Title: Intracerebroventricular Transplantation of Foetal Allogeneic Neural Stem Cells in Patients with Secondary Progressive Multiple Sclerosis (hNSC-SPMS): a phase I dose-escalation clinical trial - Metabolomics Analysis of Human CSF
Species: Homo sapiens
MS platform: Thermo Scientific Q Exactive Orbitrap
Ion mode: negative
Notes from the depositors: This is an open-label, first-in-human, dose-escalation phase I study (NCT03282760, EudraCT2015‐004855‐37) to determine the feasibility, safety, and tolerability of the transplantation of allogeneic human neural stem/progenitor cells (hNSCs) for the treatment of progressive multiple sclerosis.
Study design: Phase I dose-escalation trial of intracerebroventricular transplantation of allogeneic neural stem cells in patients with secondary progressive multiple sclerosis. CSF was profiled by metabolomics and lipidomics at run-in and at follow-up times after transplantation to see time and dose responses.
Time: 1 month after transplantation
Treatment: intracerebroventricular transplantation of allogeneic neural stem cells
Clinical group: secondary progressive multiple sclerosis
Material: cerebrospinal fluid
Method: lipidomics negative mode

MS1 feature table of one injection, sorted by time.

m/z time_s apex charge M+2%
477.2141 273 3.7e4 - -
166.9930 273 3.2e4 - -
211.9530 273 2.1e4 - -
173.8851 273 2.1e4 - -
212.9276 273 1.4e4 - -
237.9504 273 1.3e4 - -
193.8538 273 1.0e4 - -
195.9692 273 9.7e3 - -
359.1504 273 9.2e3 - -
391.1922 273 8.6e3 - -
301.0244 273 8.3e3 - -
225.1859 273 8.0e3 - -
719.3449 273 1.7e4 - -
172.9935 273 1.0e4 - -
206.0934 273 9.5e3 - -
448.0653 273 9.1e3 - -
225.9265 274 6.0e4 - -
292.0620 274 9.3e3 - -
200.1734 274 1.0e4 - -
352.9449 274 8.5e3 - -
339.3274 274 8.1e3 - -
719.1499 274 7.2e3 - -
325.1848 274 8.3e4 - -
265.9475 274 1.3e4 - -
221.0671 274 8.7e3 - -
164.9626 274 8.6e3 - -
385.1730 274 8.2e3 - -
176.9596 275 7.9e3 - -
293.1803 275 2.8e4 - -
278.1883 275 1.6e4 - -
187.1083 275 8.8e3 - -
147.0554 275 6.9e3 - -
126.0549 276 8.4e3 - -
127.0865 276 8.3e3 - -
187.8843 276 8.2e3 - -
495.2162 276 7.3e3 - -
311.1693 276 9.1e4 - -
224.0321 276 6.8e4 - -
425.2769 276 1.1e4 - -
146.0813 276 8.3e3 - -
229.1444 277 9.5e3 - -
196.0976 277 8.9e3 - -
171.0768 277 8.8e3 - -
195.0772 277 7.2e3 - -
144.8687 277 6.8e3 - -
702.3376 277 1.1e4 - -
282.2524 277 9.2e3 - -
242.1762 278 5.9e4 - -
205.0901 278 1.3e4 - -
166.8348 278 9.2e3 - -
241.1559 278 8.6e3 - -
490.2537 278 8.1e3 - -
270.2525 278 7.8e3 - -
146.8657 278 7.4e3 - -
225.1859 278 7.2e3 - -
468.2896 278 1.0e4 - -
762.3955 278 9.0e3 - -
618.4852 278 7.4e3 - -
574.1106 278 9.2e3 - -
787.6744 278 8.0e3 - -
290.9695 279 1.1e4 - -
615.2973 279 1.0e4 - -
454.2091 280 9.0e3 - -
201.1129 280 8.3e3 - -
189.8610 281 2.7e4 - -
205.9974 281 1.2e4 - -
227.9732 281 9.5e3 - -
222.9521 281 2.2e4 - -
162.9646 281 1.6e4 - -
347.9744 281 1.4e4 - -
275.0455 281 1.1e4 - -
350.9484 281 2.1e4 - -
192.9945 281 1.9e4 - -
279.0398 281 1.8e4 - -
346.0124 281 1.8e4 - -
337.9454 281 1.1e4 - -
322.9526 281 8.5e3 - -
176.9804 282 1.1e5 1 49
219.9775 282 9.5e4 - -
203.9997 282 7.1e4 - -
334.9707 282 4.7e4 1 44
194.9553 282 4.4e4 - -
361.9901 282 3.1e4 - -
360.9772 282 2.5e4 - -
190.8587 282 2.0e4 - -
320.9550 282 1.8e4 - -
167.8336 282 1.4e4 - -
320.9903 282 1.2e4 - -
212.9477 282 1.2e4 - -
172.9935 282 1.2e4 - -
377.9676 282 1.1e4 - -
232.9980 282 1.1e4 - -
304.9781 282 1.0e4 - -
374.9929 282 1.0e5 1 46
344.9997 282 6.8e4 1 -
220.9959 282 6.3e4 - -
329.0223 282 4.3e4 1 31
379.0043 282 3.9e4 1 -
237.9923 282 3.7e4 - -
318.9939 282 3.3e4 - -
222.9770 282 2.9e4 - -
394.9820 282 2.9e4 - -
174.9919 282 2.9e4 - -
378.9842 282 2.9e4 - -
189.0069 282 2.5e4 - -
393.9630 282 2.4e4 - -
501.0271 282 1.7e4 - -
330.9840 282 1.6e4 - -
258.9844 282 1.4e4 - -
171.0143 282 1.1e4 - -
238.9899 283 5.3e4 - -
441.0185 283 4.3e4 - -
157.0349 283 4.2e4 - -
392.9658 283 3.4e4 - -
377.9856 283 2.9e4 - -
425.0411 283 2.9e4 - -
194.9815 283 2.5e4 - -
284.9911 283 2.3e4 - -
456.9961 283 2.1e4 - -
223.3761 283 2.0e4 - -
243.9533 283 1.7e4 - -
523.0218 283 1.6e4 - -
476.9853 283 1.6e4 - -
201.3230 283 1.5e4 - -
286.0010 283 1.4e4 - -
279.0761 283 1.3e4 - -
217.3368 283 1.3e4 - -
427.0026 283 1.2e4 - -
274.9622 283 1.2e4 - -
400.9989 283 4.4e4 - -
269.0136 283 4.1e4 - -
303.0229 283 3.0e4 - -
254.9489 283 2.0e4 - -
259.1221 283 1.3e4 - -
386.9843 283 1.2e4 - -
394.9613 283 1.2e4 - -
458.9914 283 1.2e4 - -
200.7303 283 8.4e3 - -
305.0236 284 7.2e4 - -
365.0323 284 7.1e4 - -
381.0105 284 4.2e4 - -
447.0357 284 3.4e4 - -
260.9541 284 3.4e4 - -
178.9501 284 3.3e4 - -
325.0172 284 3.3e4 - -
398.9825 284 3.1e4 - -
161.0098 284 2.4e4 - -
260.8740 284 2.3e4 - -
271.9412 284 2.3e4 - -
463.0129 284 2.1e4 - -
407.0206 284 2.1e4 - -
174.9540 284 2.1e4 - -
317.9769 284 2.1e4 - -
276.9318 284 2.1e4 - -
127.0002 284 1.8e4 - -
243.0139 284 1.8e4 - -
190.9856 284 1.7e4 - -
351.0168 284 1.6e4 - -
222.6836 284 1.4e4 - -
172.9573 284 1.4e4 - -
215.0048 284 1.3e4 - -
263.0130 284 1.2e4 - -
168.0020 284 1.2e4 - -
352.9334 284 1.2e4 - -
291.0081 284 1.2e4 - -
367.0294 284 1.1e4 - -
366.9942 284 1.1e4 - -
196.9941 284 1.1e4 - -
171.0268 284 9.0e3 - -
272.1509 284 8.3e3 - -
316.9794 284 5.5e4 - -
141.0523 284 5.1e4 - -
200.9448 284 4.8e4 - -
238.8920 284 3.7e4 - -
238.9691 284 3.6e4 - -
142.0193 284 2.6e4 - -
154.9466 284 1.9e4 - -
480.9861 284 1.7e4 - -
181.0088 284 1.2e4 - -
238.1450 284 7.9e3 - -
159.9748 285 3.8e4 - -
231.0907 285 1.1e4 - -
327.1932 285 8.6e3 - -
208.0977 285 7.9e3 - -
264.1360 285 6.6e3 - -
286.1667 285 2.5e4 - -
156.9802 285 1.6e4 - -
250.1199 285 8.6e3 - -
187.1083 285 8.0e3 - -
217.1192 285 7.7e3 - -
226.1197 285 7.2e3 - -
204.1239 285 7.1e3 - -
232.1555 285 6.9e3 - -
310.1779 285 6.8e3 - -
131.0703 285 5.3e3 - -
263.1405 286 7.4e3 - -
543.1200 286 9.2e3 - -
449.0621 286 8.9e3 - -
198.1244 286 8.6e3 - -
286.2030 286 6.4e3 - -
341.2085 287 9.6e3 - -
225.1496 287 8.1e3 - -
222.9367 287 7.8e3 - -
364.9517 287 7.3e3 - -
213.1132 287 6.8e3 - -
270.1547 287 6.5e3 - -
410.9877 287 1.8e4 - -
299.0512 287 8.9e3 - -
242.0611 287 8.9e3 - -
438.8216 287 7.5e3 - -
427.0189 287 7.2e3 - -
227.0290 287 7.2e3 - -
135.0472 287 1.4e4 - -
160.9731 287 1.0e4 - -
139.0754 287 6.9e3 - -
202.1445 287 6.8e3 - -
316.0757 288 1.7e4 - -
222.6790 288 1.3e4 - -
229.0254 288 8.6e3 - -
203.0932 288 7.8e3 - -
184.1338 288 7.1e3 - -
270.9792 288 6.5e3 - -
202.0291 288 1.4e4 - -
611.1334 288 1.1e4 - -
240.1607 288 9.1e3 - -
134.0461 288 7.9e3 - -
257.1760 288 7.5e3 - -
669.1210 288 7.4e3 - -
165.0186 288 7.3e3 - -
671.1003 289 4.6e4 1 39
389.2915 289 3.3e4 - -
581.1048 289 2.2e4 1 -
411.0244 289 1.4e4 - -
300.0445 289 1.3e4 - -
352.9824 289 8.6e3 - -
655.1598 289 8.0e3 - -
337.2366 289 7.4e3 - -
361.2602 289 6.9e3 - -
743.1940 289 5.5e3 - -
196.1339 289 5.4e3 - -
376.9071 289 9.9e3 - -
674.1293 289 9.5e3 - -
597.1004 289 9.0e3 - -
174.8603 289 9.0e3 - -
316.0581 289 8.1e3 - -
187.1082 289 7.2e3 - -
254.2208 289 6.4e3 - -
215.1651 289 5.3e3 - -
345.0161 289 1.5e4 - -
392.0742 289 1.0e4 - -
431.0334 289 1.0e4 - -
310.9355 289 1.0e4 - -
433.1212 289 9.6e3 - -
492.9914 289 9.2e3 - -
243.0534 289 8.8e3 - -
747.1371 289 7.5e3 - -
448.0829 289 7.0e3 - -
551.0325 289 6.2e3 - -
212.1404 289 5.5e3 - -
449.0441 290 2.3e4 1 -
377.0042 290 7.2e3 - -
390.2948 290 7.1e3 - -
331.9593 290 6.7e3 - -
180.1136 290 5.7e3 - -
179.1182 290 4.9e3 - -
247.0179 290 2.2e4 - -
182.8611 290 6.9e3 - -
505.0519 291 8.4e3 - -
583.1029 291 7.2e3 - -
201.1493 291 6.2e3 - -
285.2076 291 5.7e3 - -
525.1340 291 7.6e3 - -
145.0860 291 6.7e3 - -
235.1090 291 6.0e3 - -
299.2595 292 8.0e3 - -
192.9109 292 6.8e3 - -
283.1920 292 6.1e3 - -
261.1456 292 5.7e3 - -
238.1560 292 5.3e3 - -
221.0668 292 8.3e3 - -
264.1821 292 7.9e3 - -
301.0061 292 6.5e3 - -
205.0066 292 5.3e3 - -
243.1604 292 7.1e3 - -
176.8582 292 6.5e3 - -
179.8596 292 5.0e3 - -
196.9015 293 8.8e3 - -
194.8828 293 5.0e3 - -
233.1547 293 1.1e4 - -
232.0617 293 8.6e3 - -
220.9957 293 6.9e3 - -
160.9731 293 6.0e3 - -
434.9488 294 1.1e4 - -
669.1210 294 6.1e3 - -
283.2284 294 8.5e3 - -
334.8967 294 6.8e3 - -
208.0976 295 5.8e3 - -
244.8750 296 5.1e3 - -
317.9771 296 5.2e3 - -
135.8937 297 6.0e3 - -
207.0773 297 5.5e3 - -
266.8626 298 7.8e3 - -
